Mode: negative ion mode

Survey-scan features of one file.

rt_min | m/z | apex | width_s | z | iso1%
5.53 | 519.311 | 1.4e1 | 3 | - | -
5.54 | 757.232 | 2.0e1 | 5 | - | -
5.54 | 623.356 | 8.7e0 | 5 | - | -
5.55 | 206.975 | 1.7e1 | 6 | - | -
5.56 | 112.987 | 9.3e0 | 4 | - | -
5.56 | 521.333 | 9.1e0 | 6 | - | -
5.56 | 115.925 | 2.0e1 | 10 | - | -
5.58 | 681.376 | 3.1e1 | 3 | - | -
5.58 | 134.991 | 1.4e1 | 3 | - | -
5.59 | 869.300 | 1.4e1 | 4 | - | -
5.59 | 178.985 | 1.2e1 | 13 | - | -
5.61 | 592.167 | 2.8e1 | 6 | - | -
5.61 | 100.937 | 1.2e1 | 9 | - | -
5.61 | 478.086 | 9.1e0 | 5 | - | -
5.62 | 162.980 | 1.6e1 | 6 | - | -
5.62 | 837.311 | 1.6e1 | 2 | - | -
5.62 | 730.059 | 1.0e1 | 4 | - | -
5.62 | 165.906 | 9.1e0 | 6 | - | -
5.64 | 523.346 | 4.7e1 | 6 | 1 | 41
5.64 | 819.236 | 2.6e1 | 3 | 1 | 42
5.64 | 490.098 | 2.4e1 | 4 | - | -
5.64 | 776.271 | 1.7e1 | 4 | - | -
5.65 | 523.358 | 3.7e1 | 6 | - | -
5.65 | 677.132 | 3.6e1 | 8 | - | -
5.66 | 206.979 | 2.1e1 | 12 | - | -
5.66 | 207.107 | 1.3e1 | 3 | - | -
5.67 | 102.951 | 2.9e1 | 12 | - | -
5.67 | 619.321 | 1.2e1 | 3 | - | -
5.67 | 225.117 | 5.3e1 | 4 | - | -
5.67 | 181.124 | 1.5e1 | 5 | - | -
5.68 | 118.995 | 8.9e0 | 6 | - | -
5.70 | 178.979 | 1.7e1 | 9 | - | -
5.70 | 577.333 | 9.5e0 | 4 | - | -
5.72 | 543.172 | 7.5e1 | 5 | - | -
5.72 | 776.317 | 1.7e1 | 4 | - | -
5.72 | 575.150 | 3.6e1 | 7 | - | -
5.72 | 588.164 | 1.5e1 | 4 | - | -
5.72 | 112.987 | 1.3e1 | 3 | - | -
5.73 | 601.272 | 2.9e1 | 2 | - | -
5.73 | 102.953 | 2.7e1 | 3 | - | -
